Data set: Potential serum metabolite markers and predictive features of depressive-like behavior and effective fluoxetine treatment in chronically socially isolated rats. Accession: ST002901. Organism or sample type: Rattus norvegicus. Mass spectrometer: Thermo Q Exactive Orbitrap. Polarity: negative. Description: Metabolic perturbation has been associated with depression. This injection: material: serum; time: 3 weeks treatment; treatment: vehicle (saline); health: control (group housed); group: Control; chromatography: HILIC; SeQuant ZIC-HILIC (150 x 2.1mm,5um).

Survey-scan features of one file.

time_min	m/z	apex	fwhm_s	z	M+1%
27.52	216.8771	6.3e4	114	-	-
27.52	89.0482	3.4e4	17	-	-
27.52	145.8633	3.3e4	151	-	-
27.52	139.8740	2.4e4	134	-	-
27.52	168.8879	1.9e4	107	-	-
27.52	162.8344	1.4e4	37	-	-
27.58	89.0343	2.9e4	17	-	-
27.58	241.8992	1.5e4	138	-	-
27.58	212.8852	1.5e4	124	-	-
27.58	160.8375	1.1e4	47	-	-
27.69	171.9479	1.3e4	192	-	-
27.75	75.0090	2.2e5	20	-	-
27.75	188.8623	3.4e4	141	-	-
27.80	126.9372	2.9e5	27	-	-
27.80	89.0476	4.1e4	14	-	-
27.86	89.0028	3.9e4	94	-	-
27.86	162.8473	1.1e4	61	-	-
27.86	77.0156	8.3e3	40	-	-
27.92	255.8223	4.5e5	98	-	-
27.92	257.8193	4.4e5	101	-	-
27.92	86.0001	2.6e5	24	-	-
27.92	132.8691	2.1e5	27	-	-
27.92	116.9084	1.5e5	54	-	-
27.92	259.8160	1.4e5	101	-	-
27.92	118.9054	1.3e5	44	-	-
27.92	91.0293	1.3e5	40	-	-
27.92	83.0255	1.0e5	40	-	-
27.92	66.0097	9.8e4	34	-	-
27.92	71.0139	5.4e4	178	-	-
27.92	138.0320	3.3e4	30	-	-
27.92	258.8188	3.1e4	94	-	-
27.92	253.8269	2.5e4	101	-	-
27.92	205.8402	2.0e4	118	-	-
27.92	207.8373	1.8e4	124	-	-
27.92	148.9810	1.6e4	253	-	-
27.92	183.8987	1.2e4	178	-	-
27.97	89.0224	1.6e5	37	-	-
27.97	89.0470	4.0e4	20	-	-
27.97	145.0518	3.7e4	112	-	-
27.97	186.8649	1.0e4	169	-	-
28.19	89.0482	2.9e4	27	-	-
28.31	116.9084	1.4e5	14	-	-
28.36	90.0283	5.3e5	13	-	-
28.36	103.0411	1.6e5	20	-	-
28.36	221.8428	4.3e4	94	-	-
28.36	89.0465	2.4e4	20	-	-
28.36	203.7996	9.0e3	84	-	-
28.42	199.8057	5.4e5	95	-	-
28.42	61.9882	5.4e5	71	-	-
28.42	141.8691	2.7e5	20	-	-
28.42	132.8691	1.7e5	71	-	-
28.42	201.8027	1.0e5	115	-	-
28.42	178.8813	8.7e4	54	-	-
28.42	219.8457	7.1e4	104	-	-
28.42	193.8161	5.0e4	115	-	-
28.42	180.8797	4.0e4	47	-	-
28.42	127.8715	3.2e4	152	-	-
28.42	256.8220	3.1e4	88	-	-
28.42	261.8129	1.8e4	108	-	-
28.42	89.0009	1.4e4	17	-	-
28.42	260.8157	1.3e4	67	-	-
28.42	215.8865	1.2e4	71	-	-
28.47	224.8274	1.8e4	84	-	-
28.47	323.7355	1.1e4	84	-	-
28.53	87.0095	5.4e5	24	-	-
28.53	118.9054	1.3e5	17	-	-
28.53	125.8744	4.2e4	158	-	-
28.53	222.8303	1.8e4	84	-	-
28.53	188.9134	8.9e3	95	-	-
28.58	116.9085	1.4e5	20	-	-
28.58	83.0255	9.7e4	27	-	-
28.58	121.9453	4.2e4	108	-	-
28.58	89.0472	3.5e4	40	-	-
28.58	198.8090	2.5e4	88	-	-
28.58	200.8061	1.3e4	71	-	-
28.58	223.8398	1.0e4	98	-	-
28.70	196.8120	1.9e4	88	-	-
28.70	325.7322	1.1e4	71	-	-
28.75	243.8993	3.2e4	129	-	-
28.75	245.8947	1.3e4	122	-	-
28.75	159.8461	1.0e4	140	-	-
28.75	197.8178	8.5e3	20	-	-
28.81	213.8898	1.7e4	95	-	-
28.87	92.0351	4.3e5	68	-	-
28.87	86.0002	2.9e5	112	-	-
28.87	103.0411	1.4e5	78	-	-
28.87	71.0139	5.6e4	62	-	-
28.92	116.9084	1.6e5	20	-	-
28.92	66.0097	1.1e5	78	1	4
28.92	91.0293	1.0e5	37	-	-
28.92	89.0026	3.3e4	17	-	-
29.04	91.0042	5.4e5	14	-	-
29.04	129.0570	1.3e5	65	-	-
29.04	92.9288	1.0e5	14	-	-
29.09	218.8768	1.0e4	129	-	-
29.15	89.0223	8.6e4	107	-	-
29.21	87.0094	4.5e5	27	-	-
29.21	116.9085	1.5e5	34	-	-
29.27	216.8810	1.4e4	96	-	-
29.44	75.0090	1.3e5	62	-	-
29.44	89.0344	1.4e4	48	-	-
29.55	129.0570	9.8e4	17	-	-
29.55	66.0097	8.6e4	27	-	-
29.55	73.9707	3.8e4	27	-	-
29.55	89.0340	1.7e4	34	-	-
29.55	330.9188	9.2e3	52	-	-
29.78	115.9220	5.5e4	62	-	-
29.84	87.0095	3.1e5	17	-	-
29.89	92.0350	2.4e5	21	-	-
29.89	94.9258	9.0e4	116	-	-
29.89	89.0017	1.5e4	24	-	-
30.01	162.8429	1.0e4	109	-	-
30.12	91.0043	4.1e5	14	-	-
30.12	92.9287	1.5e5	72	-	-
30.12	116.9299	1.2e5	66	-	-
30.18	89.0038	1.1e4	14	-	-
30.36	103.0411	7.8e4	35	-	-
30.36	89.0347	1.4e4	66	-	-
30.36	89.0161	1.3e4	35	-	-
30.42	119.9483	2.9e5	223	-	-
30.42	92.0351	2.7e5	25	-	-
30.42	92.9287	1.8e5	49	-	-
30.42	134.8961	1.2e5	14	-	-
30.42	83.0255	1.0e5	52	-	-
30.48	75.0090	1.2e5	56	-	-
30.48	138.0320	3.7e4	87	-	-
30.48	125.9301	3.6e4	73	-	-
30.53	89.0278	6.5e4	56	-	-
30.53	120.9025	5.9e4	42	-	-
30.53	89.0476	2.0e4	74	-	-
30.53	137.0257	1.8e4	109	-	-
30.59	89.0021	1.3e4	28	-	-
30.77	134.8962	1.1e5	14	-	-
30.89	86.0002	3.0e5	77	-	-
30.89	92.0351	2.5e5	57	-	-
30.89	94.9258	1.2e5	70	-	-
30.89	115.9220	1.1e5	77	-	-
30.89	121.9453	9.1e4	135	-	-
30.89	96.0099	5.8e4	32	-	-
30.89	138.0320	4.0e4	25	-	-
30.89	150.8876	1.1e4	236	-	-
30.94	89.0159	1.3e4	25	-	-
31.01	66.0097	9.7e4	77	-	-
31.06	129.0570	6.8e4	53	-	-
31.12	87.0094	3.0e5	14	-	-
31.18	90.0284	2.6e5	18	-	-
31.24	94.9258	1.1e5	46	-	-
31.30	89.0472	1.7e4	46	-	-
31.36	91.0043	3.6e5	42	-	-
31.36	118.9054	2.0e5	177	-	-
31.36	89.0280	6.4e4	39	-	-
31.36	138.0320	3.8e4	14	-	-
31.47	134.8959	1.4e5	67	-	-
31.47	115.9220	1.1e5	32	-	-
31.47	144.9245	5.8e4	123	-	-
31.65	83.0255	1.1e5	32	-	-
31.71	96.0099	6.1e4	28	-	-
31.77	92.0351	2.4e5	25	-	-
31.77	121.9453	9.1e4	35	-	-
31.77	137.0257	1.8e4	28	-	-
31.77	89.0344	1.4e4	21	-	-
31.83	89.0162	9.0e3	21	-	-
31.95	115.9220	1.2e5	32	-	-
32.01	94.9258	8.3e4	43	-	-
32.06	86.0001	3.8e5	64	-	-
32.06	87.0094	3.2e5	53	-	-
32.06	83.0255	1.3e5	25	-	-
32.06	66.0097	1.3e5	68	-	-
32.06	75.0090	1.1e5	35	-	-
32.06	96.0099	7.8e4	46	-	-
32.06	71.0139	3.6e4	99	-	-
32.06	89.0476	2.3e4	32	-	-
32.12	137.0257	1.7e4	21	-	-
32.24	138.0320	3.6e4	14	-	-
32.24	89.0028	1.5e4	60	-	-
32.48	137.0257	1.7e4	32	-	-
32.54	86.0002	3.7e5	25	-	-
32.78	94.9259	7.3e4	18	-	-
